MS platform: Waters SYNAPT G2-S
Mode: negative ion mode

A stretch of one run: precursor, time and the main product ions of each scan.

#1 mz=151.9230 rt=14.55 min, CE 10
* [75.9689 100]
* [135.8678 90]

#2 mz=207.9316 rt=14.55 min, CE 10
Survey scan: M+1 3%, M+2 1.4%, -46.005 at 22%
* [101.9400 93]
* [119.9296 100]
* [192.8695 89]

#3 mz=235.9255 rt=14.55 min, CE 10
* [145.9290 100]
* [149.8996 27]

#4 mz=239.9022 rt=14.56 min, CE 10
* [66.0897 58]
* [90.9326 33]
* [107.0549 70]
* [118.9247 16]
* [147.8897 21]
* [149.9075 26]
* [150.9158 100]
* [150.9227 32]
* [150.9279 50]
* [151.9148 22]
* [151.9227 80]
* [174.9568 22]
* [192.0780 19]
* [194.9034 19]
* [196.9152 26]
* [203.2124 26]

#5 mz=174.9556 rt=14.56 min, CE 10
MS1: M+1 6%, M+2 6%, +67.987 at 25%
* [86.9789 54]
* [130.9619 23]
* [146.9614 38]
* [174.9518 100]

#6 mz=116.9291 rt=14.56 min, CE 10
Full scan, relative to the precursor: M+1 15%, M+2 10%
* [99.9295 16]
* [116.9277 100]

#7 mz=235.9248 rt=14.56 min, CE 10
* [160.8945 69]
* [216.9062 100]

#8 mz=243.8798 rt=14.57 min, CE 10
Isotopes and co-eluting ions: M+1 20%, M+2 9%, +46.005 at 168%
* [174.9526 79]
* [185.8875 69]
* [207.8589 100]

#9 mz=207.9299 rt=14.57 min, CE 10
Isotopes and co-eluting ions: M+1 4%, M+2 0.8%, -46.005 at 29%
* [101.9414 100]
* [145.9290 40]
* [167.9146 48]

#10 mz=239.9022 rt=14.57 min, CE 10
* [130.9651 67]
* [132.9052 100]
* [147.9003 45]
* [150.9158 39]
* [151.8775 38]
* [151.9151 69]
* [151.9231 31]
* [152.9140 64]
* [168.8904 25]
* [194.9057 42]
* [222.8386 100]
* [223.8661 30]
* [225.8678 53]

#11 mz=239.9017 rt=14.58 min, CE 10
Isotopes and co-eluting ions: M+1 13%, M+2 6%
* [113.8819 35]
* [132.8575 13]
* [132.9029 100]
* [136.9364 24]
* [148.9060 34]
* [149.9063 17]
* [149.9121 38]
* [150.9151 28]
* [150.9264 43]
* [168.8976 24]
* [196.8869 40]
* [223.8751 18]
* [225.8764 14]

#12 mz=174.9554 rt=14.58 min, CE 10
* [174.8621 100]

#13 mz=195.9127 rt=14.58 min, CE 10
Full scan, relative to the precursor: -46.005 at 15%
* [88.9285 97]
* [98.9592 100]
* [150.8983 66]
* [195.9143 49]

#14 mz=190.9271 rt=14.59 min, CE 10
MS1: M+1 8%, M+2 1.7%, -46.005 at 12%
* [102.9368 53]
* [148.9007 100]

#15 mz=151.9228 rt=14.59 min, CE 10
* [70.9245 100]

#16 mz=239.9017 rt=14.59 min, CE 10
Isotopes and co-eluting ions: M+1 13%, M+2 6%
* [86.9768 11]
* [132.9007 6]
* [149.9073 9]
* [150.9142 100]
* [151.9178 11]
* [151.9241 7]
* [174.9625 8]
* [177.9142 8]
* [203.8262 8]
* [220.8652 8]

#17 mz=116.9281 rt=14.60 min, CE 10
* [99.9260 77]
* [116.9273 100]

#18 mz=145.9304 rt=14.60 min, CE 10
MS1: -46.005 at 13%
* [67.0124 100]

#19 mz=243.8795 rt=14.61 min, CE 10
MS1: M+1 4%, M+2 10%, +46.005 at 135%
* [154.9119 42]
* [166.8706 41]
* [226.8618 45]
* [226.8768 100]

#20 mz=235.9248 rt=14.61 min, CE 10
* [101.9405 47]
* [145.9309 100]
* [148.9266 79]
* [149.9067 51]
* [149.9137 83]
* [163.8973 35]
* [167.9058 55]
* [203.8194 50]

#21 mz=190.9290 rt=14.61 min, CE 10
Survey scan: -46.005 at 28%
* [101.9546 100]
* [148.8974 95]

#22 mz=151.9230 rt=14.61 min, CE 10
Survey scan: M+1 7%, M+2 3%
* [78.1459 100]
* [134.9261 90]

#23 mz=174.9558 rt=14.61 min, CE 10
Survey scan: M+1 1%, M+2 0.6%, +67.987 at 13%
* [75.0305 33]
* [130.9693 74]
* [155.8607 100]
* [174.9539 62]

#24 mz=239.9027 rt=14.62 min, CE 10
* [76.9733 94]
* [132.9034 32]
* [142.0381 45]
* [149.9083 100]
* [150.9143 64]
* [174.9597 38]
* [194.9088 42]
* [197.1205 28]
* [197.9142 40]

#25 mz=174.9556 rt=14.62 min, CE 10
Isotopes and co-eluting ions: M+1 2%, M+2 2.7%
* [86.9746 32]
* [102.9709 100]
* [159.8906 40]

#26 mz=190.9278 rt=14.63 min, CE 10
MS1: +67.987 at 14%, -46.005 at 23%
* [102.9459 89]
* [106.2957 100]

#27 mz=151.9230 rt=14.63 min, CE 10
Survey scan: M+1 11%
* [149.9090 100]

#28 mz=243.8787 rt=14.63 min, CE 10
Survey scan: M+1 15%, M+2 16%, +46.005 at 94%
* [116.9273 26]
* [130.9644 55]
* [146.9609 52]
* [207.8582 100]
* [225.8655 32]
* [227.8701 15]
* [228.8670 24]
* [228.8760 19]

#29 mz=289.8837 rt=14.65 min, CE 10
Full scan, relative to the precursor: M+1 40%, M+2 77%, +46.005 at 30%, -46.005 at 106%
* [84.9947 83]
* [156.8680 35]
* [209.8738 48]
* [229.8889 52]
* [230.8378 50]
* [245.8613 100]

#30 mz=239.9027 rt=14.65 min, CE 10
* [89.9418 19]
* [131.8992 31]
* [132.9047 100]
* [134.9012 28]
* [149.9063 25]
* [150.9092 28]
* [150.9184 72]
* [151.9221 24]
* [153.9155 13]
* [174.9554 11]
* [192.9970 19]
* [194.9089 16]
* [222.8674 12]

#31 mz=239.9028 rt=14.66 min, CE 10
* [105.0234 37]
* [131.8952 31]
* [132.9029 18]
* [148.9197 26]
* [150.9133 100]
* [152.9204 16]
* [180.9567 65]
* [194.9031 28]
* [218.8664 21]
* [225.8688 50]

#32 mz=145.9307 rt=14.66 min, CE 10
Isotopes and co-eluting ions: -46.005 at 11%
* [104.9283 100]

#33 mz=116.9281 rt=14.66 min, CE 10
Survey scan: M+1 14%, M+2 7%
* [99.9252 86]
* [116.9268 100]

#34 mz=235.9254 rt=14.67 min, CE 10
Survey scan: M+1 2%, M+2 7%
* [130.3398 100]
* [149.9043 80]
* [220.8622 80]

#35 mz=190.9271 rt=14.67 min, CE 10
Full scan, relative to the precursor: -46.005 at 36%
* [146.9411 78]
* [185.3395 100]

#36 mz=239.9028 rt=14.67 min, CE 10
* [86.9727 38]
* [132.9019 59]
* [149.9094 33]
* [150.9144 100]
* [150.9201 28]
* [151.8828 49]
* [204.0391 26]
* [224.0424 67]

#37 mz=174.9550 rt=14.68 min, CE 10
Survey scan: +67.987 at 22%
* [52.4226 100]
* [86.9772 28]
* [102.9679 43]

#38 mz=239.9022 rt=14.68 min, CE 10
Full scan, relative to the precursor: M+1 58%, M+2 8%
* [76.9667 57]
* [130.9646 61]
* [131.8960 89]
* [148.9080 62]
* [148.9203 41]
* [149.9040 64]
* [149.9088 38]
* [150.9141 100]
* [150.9198 32]
* [195.9048 55]

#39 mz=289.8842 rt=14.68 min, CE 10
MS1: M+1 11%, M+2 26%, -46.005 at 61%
* [207.8557 56]
* [208.9666 69]
* [226.8272 69]
* [227.8585 90]
* [228.8046 100]

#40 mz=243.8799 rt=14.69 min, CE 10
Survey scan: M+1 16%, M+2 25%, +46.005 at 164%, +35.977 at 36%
* [164.8939 100]
* [166.8632 91]
* [200.8828 37]
* [225.8678 98]
